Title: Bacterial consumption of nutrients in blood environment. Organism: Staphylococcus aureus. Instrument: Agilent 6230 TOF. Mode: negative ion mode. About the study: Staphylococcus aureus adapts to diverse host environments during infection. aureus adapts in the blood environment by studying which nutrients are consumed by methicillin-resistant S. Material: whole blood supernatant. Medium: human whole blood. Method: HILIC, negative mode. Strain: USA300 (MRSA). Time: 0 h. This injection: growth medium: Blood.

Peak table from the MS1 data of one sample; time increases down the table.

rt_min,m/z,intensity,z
0.13,286.922,7.0e3,-
0.15,283.133,9.4e3,-
0.18,242.090,7.0e3,-
0.21,441.101,6.9e3,-
0.23,301.077,6.3e3,-
0.30,236.955,6.3e3,-
0.33,439.237,1.4e4,-
0.35,162.969,8.9e3,-
0.38,133.921,2.6e4,-
0.40,211.940,2.2e4,-
0.40,175.044,1.0e4,-
0.41,214.954,6.3e3,-
0.45,133.946,2.2e4,-
0.45,439.242,1.3e4,-
0.45,213.922,8.6e3,-
0.45,161.040,7.1e3,-
0.45,61.437,6.9e3,-
0.46,395.140,7.1e3,-
0.48,204.972,1.1e4,-
0.48,171.013,9.0e3,-
0.48,295.127,8.2e3,-
0.50,161.000,9.1e3,-
0.50,443.084,6.3e3,-
0.51,211.938,2.1e4,-
0.53,238.892,8.6e3,-
0.55,267.117,1.5e4,-
0.56,264.938,1.2e4,-
0.58,176.971,7.8e3,-
0.58,251.084,7.0e3,-
0.58,288.928,6.5e3,-
0.61,323.165,9.4e3,-
0.65,399.136,7.1e3,-
0.66,214.010,6.4e3,-
0.68,485.131,6.3e3,-
0.70,249.962,1.6e4,-
0.71,887.490,3.7e4,1
0.71,723.533,3.0e4,1
0.71,403.944,1.3e4,-
0.71,328.183,8.3e3,-
0.73,215.003,3.8e4,-
0.73,455.053,3.6e4,-
0.73,438.041,2.8e4,-
0.73,208.975,2.3e4,-
0.73,508.153,2.0e4,-
0.73,468.054,1.9e4,-
0.73,344.978,1.4e4,-
0.73,1124.003,1.4e4,1
0.73,535.179,1.3e4,-
0.73,536.169,1.1e4,-
0.73,470.049,1.1e4,-
0.73,751.565,1.0e4,1
0.73,546.195,7.2e3,-
0.75,1093.993,4.0e4,1
0.75,266.887,2.1e4,-
0.75,606.999,2.0e4,-
0.75,348.954,1.8e4,-
0.75,247.040,1.5e4,-
0.75,264.926,1.5e4,-
0.75,807.081,1.5e4,1
0.75,414.976,1.1e4,-
0.75,562.211,1.1e4,-
0.75,378.922,1.1e4,-
0.75,516.169,1.1e4,-
0.75,454.961,1.1e4,-
0.75,224.940,1.0e4,-
0.75,226.015,9.6e3,-
0.75,622.975,9.1e3,-
0.75,802.129,8.8e3,-
0.75,322.982,8.7e3,-
0.75,828.015,8.5e3,-
0.75,816.994,8.2e3,-
0.75,832.971,7.5e3,-
0.75,493.151,7.5e3,-
0.75,841.995,6.5e3,-
0.76,455.245,3.9e4,1
0.76,382.987,3.7e4,-
0.76,254.988,3.4e4,-
0.76,427.213,3.2e4,1
0.76,231.006,3.1e4,-
0.76,201.019,2.8e4,-
0.76,246.982,2.5e4,-
0.76,373.939,2.5e4,-
0.76,79.957,2.4e4,-
0.76,214.003,2.3e4,-
0.76,57.976,2.2e4,-
0.76,462.089,2.1e4,-
0.76,246.003,2.0e4,-
0.76,473.003,2.0e4,-
0.76,286.931,1.9e4,-
0.76,310.837,1.9e4,-
0.76,264.888,1.9e4,-
0.76,345.970,1.7e4,-
0.76,433.063,1.5e4,-
0.76,261.007,1.4e4,-
0.76,93.031,1.4e4,-
0.76,491.277,1.4e4,1
0.76,401.013,1.3e4,-
0.76,479.282,1.3e4,-
0.76,812.040,1.2e4,-
0.76,312.836,1.1e4,-
0.76,293.176,9.8e3,-
0.76,507.272,9.5e3,-
0.76,469.227,9.4e3,-
0.76,631.994,9.2e3,-
0.76,314.723,9.0e3,-
0.76,176.983,8.9e3,-
0.76,535.302,8.5e3,-
0.76,832.081,8.1e3,-
0.76,379.032,7.9e3,-
0.76,837.037,7.8e3,-
0.76,464.090,7.0e3,-
0.76,407.979,7.0e3,-
0.76,401.198,6.9e3,-
0.76,299.768,6.7e3,-
0.76,481.292,6.5e3,-
0.76,551.301,6.3e3,-
0.78,510.252,4.2e4,1
0.78,371.185,2.4e4,-
0.78,305.068,1.6e4,-
0.78,471.241,1.6e4,-
0.78,443.897,1.5e4,-
0.78,437.975,1.2e4,-
0.78,413.201,1.2e4,-
0.78,301.765,1.1e4,-
0.78,465.000,1.1e4,-
0.78,260.020,1.0e4,-
0.78,425.010,8.5e3,-
0.78,399.194,7.6e3,-
0.78,557.185,7.1e3,-
0.78,435.048,6.2e3,-
0.80,498.927,3.0e4,-
0.80,445.894,1.9e4,1
0.80,259.002,1.4e4,-
0.80,245.909,1.1e4,-
0.80,293.036,1.0e4,-
0.80,192.912,9.2e3,-
0.80,548.185,8.3e3,-
0.80,194.911,8.1e3,-
0.81,218.996,2.7e4,-
0.81,284.992,9.8e3,-
0.81,182.837,9.3e3,-
0.81,534.177,8.6e3,-
0.81,308.839,8.4e3,-
0.81,514.000,7.9e3,-
0.81,532.169,7.6e3,-
0.81,303.018,6.6e3,-
0.83,341.033,3.1e4,-
0.83,499.001,2.4e4,-
0.83,489.843,1.6e4,-
0.83,216.790,1.5e4,-
0.83,499.999,1.4e4,-
0.83,283.709,1.1e4,-
0.83,722.264,9.7e3,-
0.83,260.940,8.4e3,-
0.83,487.845,8.3e3,-
0.83,531.165,7.5e3,-
0.83,738.255,6.6e3,-
0.85,498.094,4.2e4,1
0.85,266.962,4.2e4,1
0.85,360.999,4.0e4,1
0.85,285.706,2.9e4,-
0.85,245.755,2.7e4,-
0.85,378.031,2.5e4,-
0.85,287.703,2.4e4,-
0.85,301.681,2.1e4,-
0.85,349.998,1.8e4,-
0.85,433.061,1.6e4,-
0.85,329.655,1.2e4,-
0.85,483.992,1.1e4,-
0.85,481.991,1.1e4,-
0.85,402.018,1.0e4,-
0.85,296.685,9.2e3,-
0.85,484.080,9.2e3,-
0.85,294.686,8.4e3,-
0.85,514.898,8.2e3,-
0.85,716.276,8.1e3,-
0.85,243.005,6.8e3,-
0.85,458.993,6.3e3,-
0.86,239.759,4.2e4,-
0.86,143.911,2.5e4,-
0.86,218.788,2.1e4,-
0.86,268.742,1.8e4,-
0.86,346.973,1.8e4,-
0.86,448.106,1.5e4,-
0.86,305.677,1.4e4,-
0.86,353.090,1.4e4,-
0.86,331.653,1.3e4,-
0.86,270.746,1.2e4,-
0.86,476.139,1.2e4,-
0.86,700.281,1.2e4,-
0.86,555.164,1.0e4,-
0.86,289.701,1.0e4,-
0.86,200.812,9.6e3,-
0.86,198.814,9.1e3,-
0.88,529.167,3.7e4,1
0.88,1021.624,1.1e4,-
0.88,633.323,1.0e4,-
0.88,549.189,7.1e3,-
0.88,515.148,6.7e3,-
0.90,290.911,2.8e4,-
0.90,288.915,2.5e4,-
0.90,547.180,1.7e4,-
0.90,421.079,1.0e4,-
0.90,378.918,9.9e3,-
0.91,444.115,3.0e4,1
0.91,384.065,2.3e4,-
0.91,382.068,2.1e4,-
0.91,92.927,1.9e4,-
0.91,241.981,1.4e4,-
0.91,800.244,1.2e4,-
0.91,94.924,1.2e4,-
0.91,252.883,1.1e4,-
0.91,675.197,1.1e4,-
0.91,257.814,1.0e4,-
0.91,925.290,7.9e3,-
0.91,383.150,7.8e3,-
0.93,141.914,3.0e4,-
0.93,259.936,8.2e3,-
0.95,783.505,3.2e4,-
0.96,207.810,3.4e4,-
0.96,211.799,2.7e4,-
0.96,699.403,2.6e4,-
0.96,727.442,2.5e4,-
0.98,533.374,4.2e4,1
0.98,553.286,4.2e4,-
0.98,589.441,4.1e4,-
0.98,523.301,4.1e4,-
0.98,170.941,4.0e4,-
0.98,495.394,3.7e4,-
0.98,581.316,3.6e4,-
0.98,641.386,3.6e4,-
0.98,669.380,3.5e4,1
0.98,559.393,3.5e4,-
0.98,515.364,3.4e4,-
0.98,547.425,3.4e4,-
0.98,569.471,3.3e4,-
0.98,257.731,3.3e4,-
0.98,459.321,3.2e4,-
0.98,613.328,3.0e4,-
0.98,691.407,3.0e4,-
0.98,689.397,3.0e4,1
0.98,464.343,2.8e4,-
0.98,579.490,2.8e4,-
0.98,512.382,2.8e4,-
0.98,523.425,2.8e4,-
0.98,697.394,2.8e4,-
0.98,585.417,2.7e4,-
0.98,643.365,2.6e4,-
0.98,513.368,2.6e4,-
0.98,526.333,2.5e4,-
0.98,128.948,2.4e4,-
0.98,272.999,2.3e4,-
0.98,693.411,2.2e4,-
0.98,612.437,2.2e4,-
0.98,576.398,2.2e4,-
0.98,468.369,2.2e4,-
0.98,532.368,2.1e4,-
0.98,695.392,1.9e4,-
0.98,667.383,1.9e4,-
0.98,602.415,1.9e4,-
0.98,663.396,1.8e4,-
0.98,665.387,1.6e4,-
1.00,635.374,4.2e4,-
1.00,238.884,4.2e4,-
1.00,447.192,3.9e4,-
1.00,198.961,3.7e4,-
1.00,243.909,3.3e4,-
1.00,241.910,3.3e4,-
1.00,241.977,3.2e4,-
1.00,551.323,3.1e4,-
1.00,259.729,3.0e4,-
1.00,303.679,2.7e4,-
1.00,391.280,2.5e4,-
1.00,469.191,2.5e4,-
1.00,583.402,2.4e4,-
1.00,417.164,2.2e4,-
1.00,534.276,2.0e4,-
1.00,236.888,2.0e4,-
1.00,235.987,1.6e4,-
1.00,616.451,1.4e4,-
1.01,389.106,3.5e4,-
1.01,200.959,3.0e4,-
1.01,204.789,2.9e4,-
1.01,250.737,2.6e4,-
1.01,182.821,2.1e4,-
1.01,208.786,2.1e4,-
1.01,240.881,2.0e4,-
1.01,252.734,1.9e4,-
1.01,180.891,1.8e4,-
1.01,173.840,1.4e4,-
1.01,255.734,1.2e4,-
1.03,583.308,3.9e4,-
1.03,627.423,2.7e4,-
1.03,687.386,2.2e4,-
1.03,226.760,2.1e4,-
1.05,605.348,4.2e4,-
1.05,482.322,3.6e4,-
1.05,484.337,3.5e4,-
1.05,574.448,3.4e4,-
1.05,502.329,3.0e4,-
1.05,439.339,3.0e4,-
1.05,504.338,2.9e4,-
1.05,625.368,2.8e4,-
1.05,520.398,2.5e4,-
1.05,561.407,2.4e4,-
1.05,210.038,2.2e4,-
1.05,327.190,2.1e4,-
1.06,479.328,3.9e4,-
1.06,159.100,3.8e4,-
1.06,497.321,3.5e4,-
1.06,471.305,3.2e4,-
1.06,477.333,2.9e4,-
1.06,563.420,2.8e4,-
1.06,437.326,2.8e4,-
1.06,587.428,2.8e4,-
1.06,419.164,2.7e4,-
1.06,551.458,2.7e4,-
1.06,423.324,2.4e4,-
1.06,425.239,2.3e4,-
1.06,403.245,2.0e4,-
1.06,405.145,1.9e4,-
1.06,496.313,1.7e4,-
1.08,307.200,4.2e4,-
1.08,263.036,3.6e4,-
1.08,353.045,3.4e4,-
1.08,559.461,3.1e4,-
1.08,189.071,2.7e4,-
1.08,194.932,2.7e4,-
1.08,248.039,2.5e4,-
1.08,213.784,2.4e4,-
1.08,349.197,2.4e4,-
1.08,278.038,2.1e4,-
1.08,421.156,2.0e4,-
1.08,353.222,1.9e4,-
1.08,215.780,1.7e4,-
1.10,253.141,4.0e4,-
1.10,267.117,3.5e4,-
1.11,211.046,4.0e4,-
1.11,268.091,3.3e4,-
1.11,182.810,1.5e4,-
1.13,96.968,4.1e4,-
1.13,383.217,3.8e4,-
1.13,118.022,2.8e4,-
1.13,182.927,2.7e4,-
1.15,194.052,3.9e4,-
1.15,429.074,3.2e4,-
1.15,115.919,9.4e3,-
1.16,284.963,3.6e4,-
1.16,484.281,3.4e4,-
1.16,313.165,2.7e4,-
1.16,133.951,2.5e4,-
1.16,214.938,2.5e4,-
1.16,485.279,2.3e4,-
1.16,158.077,2.1e4,-
1.16,264.740,1.9e4,-
1.16,662.314,1.7e4,-
1.16,486.276,1.6e4,-
1.16,389.075,1.4e4,-
1.16,145.922,1.3e4,-
1.16,341.196,1.0e4,-
1.16,431.184,1.0e4,-
1.16,1024.006,7.7e3,-
1.18,498.290,3.0e4,-
1.18,347.025,2.8e4,-
1.18,138.970,2.7e4,-
1.18,71.013,2.6e4,-
1.18,433.231,2.6e4,-
1.18,246.055,2.5e4,-
1.18,457.229,2.4e4,-
1.18,144.026,1.8e4,-
1.18,432.985,1.7e4,-
1.18,270.736,1.6e4,-
1.18,255.080,1.3e4,-
1.18,418.144,1.2e4,-
1.18,260.106,1.2e4,-
1.18,220.059,1.2e4,-
1.18,57.034,1.0e4,-
1.18,130.993,1.0e4,-
1.18,498.077,9.2e3,-
1.18,1054.005,6.5e3,-
1.20,152.992,4.0e4,-
1.20,73.028,3.7e4,-
1.20,221.024,3.2e4,-
1.20,226.035,3.1e4,-
1.20,333.126,1.9e4,-
1.20,375.131,1.7e4,-
1.20,250.974,1.5e4,-
1.20,142.045,1.5e4,-
1.20,144.060,1.2e4,-
1.20,1010.027,1.1e4,-
1.20,442.984,1.0e4,-
1.21,153.026,3.3e4,-
1.21,219.020,3.0e4,-
1.21,72.942,2.6e4,-
1.21,251.861,2.5e4,-
1.21,249.864,2.4e4,-
1.21,281.053,2.3e4,-
1.21,301.077,1.8e4,-
1.21,122.983,1.7e4,-
1.21,959.978,1.6e4,-
